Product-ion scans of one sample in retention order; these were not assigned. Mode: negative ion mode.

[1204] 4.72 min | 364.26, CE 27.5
{"m_z": [246.11,247.22,264.25,290.20,291.13,318.97,320.22,321.23,346.16], "rel_int": [999,89,29,122,18,35,976,85,16]}

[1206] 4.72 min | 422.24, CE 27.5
{"m_z": [123.93,150.92,202.99,232.10,233.08,256.08,257.10,314.20,316.10,317.19,364.21,377.16,378.12,403.29,404.39,405.20,406.41,407.23], "rel_int": [548,52,227,262,46,505,95,72,999,172,48,95,54,67,37,50,38,33]}

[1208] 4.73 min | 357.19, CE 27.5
{"m_z": [253.14,294.29,295.05,296.34,297.35,298.28,309.31,311.39,312.14,313.04,314.23,315.35,338.33,339.14,340.23,342.15,348.20], "rel_int": [12,31,77,25,112,15,25,18,64,198,999,69,19,188,37,12,10]}

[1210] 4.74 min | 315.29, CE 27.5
{"m_z": [119.01,142.18,150.96,186.94,196.36,227.16,237.28,243.17,253.08,254.15,271.11,272.27,273.91,275.03,284.24,296.32,297.19,298.25], "rel_int": [33,25,21,60,15,15,26,19,314,60,999,226,23,54,16,35,72,37]}

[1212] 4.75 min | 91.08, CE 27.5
{"m_z": [59.04,70.91,88.83,90.95], "rel_int": [53,73,33,999]}

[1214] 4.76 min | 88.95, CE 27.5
{"m_z": [89.01], "rel_int": [999]}

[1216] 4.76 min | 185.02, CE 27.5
{"m_z": [61.98,82.98,89.07,90.12,97.03,114.96,122.47,123.24,136.76,140.02,141.08,143.08,152.07,152.97,154.99,157.03,166.97,184.90], "rel_int": [38,43,435,68,172,262,93,39,41,148,733,50,46,275,106,88,999,702]}

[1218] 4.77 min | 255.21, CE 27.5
{"m_z": [110.83,166.94,193.14,194.87,197.16,199.11,210.06,211.17,221.29,223.04,224.44,226.10,227.17,235.99,237.20,238.32,246.06,255.17], "rel_int": [701,123,360,130,125,118,228,725,132,183,295,276,153,459,999,184,156,729]}

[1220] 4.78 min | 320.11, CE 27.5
{"m_z": [274.15,276.17,277.19], "rel_int": [18,999,51]}

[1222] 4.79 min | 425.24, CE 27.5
{"m_z": [362.76,381.09,382.13,406.51,407.37,408.23], "rel_int": [31,999,244,16,12,11]}

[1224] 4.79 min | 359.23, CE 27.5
{"m_z": [163.09,164.05,189.10,203.19,217.10,247.07,271.26,272.19,281.24,297.20,298.33,299.26,314.10,315.19,316.13,323.37,341.19,342.21], "rel_int": [29,61,26,58,65,24,128,20,70,999,207,42,29,715,207,43,507,121]}

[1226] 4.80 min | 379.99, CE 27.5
{"m_z": [335.05,347.93], "rel_int": [16,999]}

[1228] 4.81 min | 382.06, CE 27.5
{"m_z": [337.31,348.13,349.06,350.03], "rel_int": [10,25,293,999]}

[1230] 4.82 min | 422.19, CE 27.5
{"m_z": [123.85,150.97,203.01,231.20,232.08,233.12,256.03,257.14,314.11,316.12,317.21,392.27,393.20,394.22,404.20,405.10,406.22,407.25], "rel_int": [184,27,41,16,133,20,196,22,15,999,136,15,11,11,11,12,25,18]}

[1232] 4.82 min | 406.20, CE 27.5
{"m_z": [288.22,306.23,332.17,362.21], "rel_int": [371,28,259,999]}

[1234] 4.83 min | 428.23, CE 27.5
{"m_z": [265.16,266.09,301.17,324.99,326.68,327.32,328.27,354.18,355.24,383.15,384.28,385.35,409.43,410.27,411.14], "rel_int": [152,26,10,12,11,44,19,999,15,16,263,77,39,15,21]}

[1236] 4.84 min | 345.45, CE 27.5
{"m_z": [271.22,272.26,280.33,281.40,282.43,283.48,300.29,301.38,313.28,324.43,325.50,326.46,327.50], "rel_int": [67,14,491,999,594,83,16,12,48,139,322,214,38]}

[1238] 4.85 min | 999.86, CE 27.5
{"m_z": [979.98,980.61,982.56,984.43,985.39,986.07], "rel_int": [17,233,20,10,999,12]}

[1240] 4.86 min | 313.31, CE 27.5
{"m_z": [251.27,252.25,269.38,295.28,296.27], "rel_int": [999,144,14,500,76]}

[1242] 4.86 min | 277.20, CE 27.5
{"m_z": [205.10,206.22,221.18,233.13,234.22], "rel_int": [522,47,70,999,117]}

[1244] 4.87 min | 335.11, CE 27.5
{"m_z": [193.09,221.10,233.26,261.27,267.12,285.14,287.20,288.20,289.19,290.20,291.25,292.22,294.97,307.09,315.18,316.38,317.20,318.21], "rel_int": [61,51,44,24,23,83,999,187,602,112,32,22,97,56,124,92,294,40]}

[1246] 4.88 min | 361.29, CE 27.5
{"m_z": [245.15,297.26,299.23,300.30,317.28,318.35,325.31,343.26,344.29], "rel_int": [12,19,999,219,219,39,33,397,75]}

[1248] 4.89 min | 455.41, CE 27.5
{"m_z": [279.30,323.19,336.29,337.40,340.31,341.39,349.32,367.32,380.29,381.27,393.34,394.34,397.46,398.37,411.29,412.42,437.24,438.36], "rel_int": [97,266,902,244,681,177,49,72,999,185,730,182,40,111,740,216,353,160]}

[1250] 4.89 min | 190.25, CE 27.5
{"m_z": [189.39,190.23], "rel_int": [119,999]}

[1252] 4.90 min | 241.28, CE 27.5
{"m_z": [83.07,85.04,111.01,128.92,129.94,139.02,157.15,195.13,197.11,221.12,223.10,224.15], "rel_int": [35,18,61,999,36,10,11,51,36,40,739,69]}

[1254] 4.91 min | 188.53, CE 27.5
{"m_z": [111.14,143.14,159.85,163.01,167.88,169.23,170.34,171.04,188.42], "rel_int": [2,1,3,1,2,28,10,4,999]}

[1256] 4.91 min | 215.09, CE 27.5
{"m_z": [169.08,170.18,171.21,179.04,195.07,197.07,198.16,215.17], "rel_int": [344,27,30,73,49,999,44,12]}

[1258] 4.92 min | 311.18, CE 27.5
{"m_z": [139.02,171.04,181.15,193.09,211.07,267.20,275.22,293.17,294.25], "rel_int": [31,61,12,27,31,14,17,999,98]}

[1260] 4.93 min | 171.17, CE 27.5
{"m_z": [126.93,153.12,171.05], "rel_int": [13,9,999]}

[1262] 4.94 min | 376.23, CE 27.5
{"m_z": [234.00,238.12,241.03,257.28,298.47,299.42,301.16,311.30,314.04,331.28,333.21,343.15,344.26,345.22,357.32,358.23,359.21,360.35], "rel_int": [82,62,51,65,59,60,278,51,397,132,77,557,101,49,92,999,273,202]}

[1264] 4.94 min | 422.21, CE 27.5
{"m_z": [123.93,150.91,202.96,228.97,231.20,232.07,256.05,257.14,314.34,316.06,317.19,377.07,378.25,390.18,392.27,394.28,406.32,407.29], "rel_int": [404,50,226,27,33,228,319,31,66,999,143,30,28,37,72,34,42,35]}

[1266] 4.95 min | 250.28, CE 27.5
{"m_z": [92.88,179.02,187.10,192.11,205.13,206.20,207.15,209.00,219.07,220.23,221.06,227.73,231.07,232.96,234.36,235.19,236.22,250.16], "rel_int": [39,140,65,59,151,39,94,78,34,317,54,90,35,64,172,970,160,999]}

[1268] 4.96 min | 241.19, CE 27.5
{"m_z": [97.09,111.21,112.89,127.13,128.42,129.18,143.06,167.11,184.14,184.97,193.79,195.10,196.13,197.05,222.49,223.23,224.17,225.25], "rel_int": [20,19,254,999,39,34,27,26,226,83,19,42,22,145,31,304,35,54]}

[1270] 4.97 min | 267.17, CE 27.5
{"m_z": [121.00,141.10,157.10,165.01,167.01,169.08,179.08,180.03,181.23,195.10,197.08,205.08,222.34,223.22,224.24,238.97,249.16,250.26], "rel_int": [37,72,337,35,178,103,999,126,179,82,44,126,118,470,90,87,948,94]}

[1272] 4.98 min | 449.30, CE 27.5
{"m_z": [242.97,285.18,355.26,385.16,386.19,404.13,419.14,429.68,431.13,432.28], "rel_int": [212,45,53,999,197,58,27,10,65,35]}

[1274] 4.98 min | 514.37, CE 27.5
{"m_z": [333.37,335.27,353.24,354.37,369.27,370.27,371.39,389.28,412.27,413.44,430.38,432.40,433.45,450.32,496.25,497.27,512.35,514.35], "rel_int": [9,13,83,17,13,20,20,8,16,19,12,15,12,13,66,22,14,999]}

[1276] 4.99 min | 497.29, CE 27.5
{"m_z": [171.89,173.02,341.26,353.22,417.25,418.22,452.13,454.31,464.44,479.38], "rel_int": [237,135,34,17,999,241,17,11,14,55]}

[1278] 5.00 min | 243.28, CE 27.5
{"m_z": [97.08,99.08,127.02,128.16,143.14,197.10,198.12,199.11,207.14,208.19,212.87,223.19,224.12,225.09,226.10,243.11], "rel_int": [50,75,146,23,20,999,174,18,167,15,13,202,90,213,26,49]}

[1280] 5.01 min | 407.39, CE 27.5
{"m_z": [251.23,289.20,290.33,325.24,327.30,328.39,341.33,343.28,344.44,345.30,346.26,353.31,354.23,362.45,363.25,371.34,372.36,389.28], "rel_int": [58,125,22,78,112,33,20,791,214,999,234,174,44,22,22,125,31,71]}

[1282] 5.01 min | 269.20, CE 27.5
{"m_z": [169.10,170.11,171.02,179.07,197.09,198.15,207.13,223.15,224.29,225.21,233.11,249.30,251.20,252.26], "rel_int": [442,23,45,11,66,13,12,55,13,17,14,14,999,58]}

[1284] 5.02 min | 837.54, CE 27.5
{"m_z": [289.23,343.32,345.43,353.27,407.29,408.27,409.31,410.59,411.27,412.29,429.24,430.40], "rel_int": [15,31,23,10,999,187,116,41,316,72,477,85]}

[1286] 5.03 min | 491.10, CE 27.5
{"m_z": [384.36,407.33,416.01,419.18,428.56,429.28,433.20,434.32,435.38,446.05,447.17,448.32,452.40,469.49,472.12,473.33,474.37,491.26], "rel_int": [25,36,29,26,108,999,26,28,35,74,103,35,49,19,128,699,47,115]}

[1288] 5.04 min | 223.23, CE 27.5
{"m_z": [96.01,98.03,123.90,140.99,195.19,205.14,222.90], "rel_int": [143,35,134,999,66,62,37]}

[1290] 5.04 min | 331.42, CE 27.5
{"m_z": [245.16,286.20,287.18,288.28,313.26,314.19,331.31], "rel_int": [16,41,18,26,999,253,49]}

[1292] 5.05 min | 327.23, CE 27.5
{"m_z": [125.04,165.17,197.17,251.29,252.39,265.18,277.17,282.21,283.27,284.23,293.23,295.14,296.25,297.25,298.29,308.36,309.14,310.26], "rel_int": [19,32,20,70,16,264,15,35,39,21,39,999,198,67,23,44,148,37]}

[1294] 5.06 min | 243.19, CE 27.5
{"m_z": [83.04,85.14,139.05,141.02,157.12,197.09,198.14,199.22,207.14,208.23,223.14,224.28,225.13,226.17,243.25], "rel_int": [19,26,10,137,22,999,120,31,75,11,91,26,115,20,13]}

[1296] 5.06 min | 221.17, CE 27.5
{"m_z": [123.03,177.10,201.05,203.22,221.25], "rel_int": [56,999,15,86,16]}

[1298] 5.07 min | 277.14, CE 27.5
{"m_z": [205.19,233.14], "rel_int": [647,999]}

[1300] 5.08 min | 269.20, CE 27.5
{"m_z": [123.08,124.87,126.97,139.02,140.98,153.09,155.07,157.10,158.10,197.18,223.22,225.22,226.25,233.23,249.16,251.16,252.23,269.24], "rel_int": [30,12,74,76,340,42,92,254,11,22,45,308,45,31,10,999,64,17]}

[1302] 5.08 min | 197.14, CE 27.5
{"m_z": [59.00,152.12,153.10,153.92,164.94,167.00,169.18,179.07,180.01,181.01,183.00,197.09], "rel_int": [14,13,26,26,58,11,17,256,14,15,9,999]}

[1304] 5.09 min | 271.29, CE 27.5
{"m_z": [116.04,141.04,142.12,183.20,209.20,210.59,211.21,212.25,223.19,225.13,226.19,227.14,251.16,252.28,253.16,254.30,269.26,271.27], "rel_int": [17,18,20,21,53,18,201,29,24,811,237,36,26,165,999,175,54,51]}

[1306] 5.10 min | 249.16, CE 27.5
{"m_z": [205.17,206.24], "rel_int": [999,85]}

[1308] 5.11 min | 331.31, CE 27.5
{"m_z": [313.28,314.25,331.28], "rel_int": [999,237,47]}

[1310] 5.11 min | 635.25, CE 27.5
{"m_z": [227.06,245.07,253.17,254.25,307.09,381.15,407.30,408.31,463.24,464.31,481.25,482.33,543.24,544.24,561.24], "rel_int": [34,14,46,12,89,61,999,156,100,23,262,39,122,27,23]}

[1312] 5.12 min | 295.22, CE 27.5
{"m_z": [179.11,183.11,185.08,188.83,195.10,197.14,207.03,208.33,209.14,235.16,236.17,250.33,251.26,265.16,276.34,277.25,278.34,292.31], "rel_int": [54,156,416,64,93,99,317,67,77,273,61,55,195,46,77,999,139,64]}

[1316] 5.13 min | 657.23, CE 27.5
{"m_z": [226.91,244.94,246.12,253.17,254.23,255.07,328.94,330.03,381.12,389.21,403.06,421.12,481.31,482.32,565.29,566.20], "rel_int": [16,279,11,117,23,13,512,23,32,24,80,26,999,202,495,111]}

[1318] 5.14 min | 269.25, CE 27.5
{"m_z": [111.04,125.10,127.00,128.13,139.10,141.22,155.10,157.04,167.02,170.95,197.12,223.20,225.12,226.20,250.43,251.18,252.22,269.28], "rel_int": [137,17,108,12,28,18,63,55,15,25,18,20,999,138,82,296,46,22]}

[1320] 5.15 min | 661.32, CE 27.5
{"m_z": [227.13,245.15,279.21,280.20,307.02,381.06,431.33,433.18,434.30,489.32,490.30,507.34,508.37,569.29,570.25,587.46,598.32,643.33], "rel_int": [28,20,49,12,111,56,15,999,156,87,15,240,59,160,41,13,12,13]}

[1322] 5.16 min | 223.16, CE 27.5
{"m_z": [83.16,176.97,178.93,187.15,203.13,205.14,206.11,223.24], "rel_int": [12,10,19,11,19,999,14,244]}

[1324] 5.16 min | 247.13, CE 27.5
{"m_z": [149.05,203.09,229.06], "rel_int": [100,999,30]}

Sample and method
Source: Rattus norvegicus
Mass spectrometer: Thermo Q Exactive Orbitrap
Method: negative mode, reversed phase C18-PFP
Material: brain tissue
Run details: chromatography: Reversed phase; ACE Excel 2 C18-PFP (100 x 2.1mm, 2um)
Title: Cocaine administration and withdrawal
Accession: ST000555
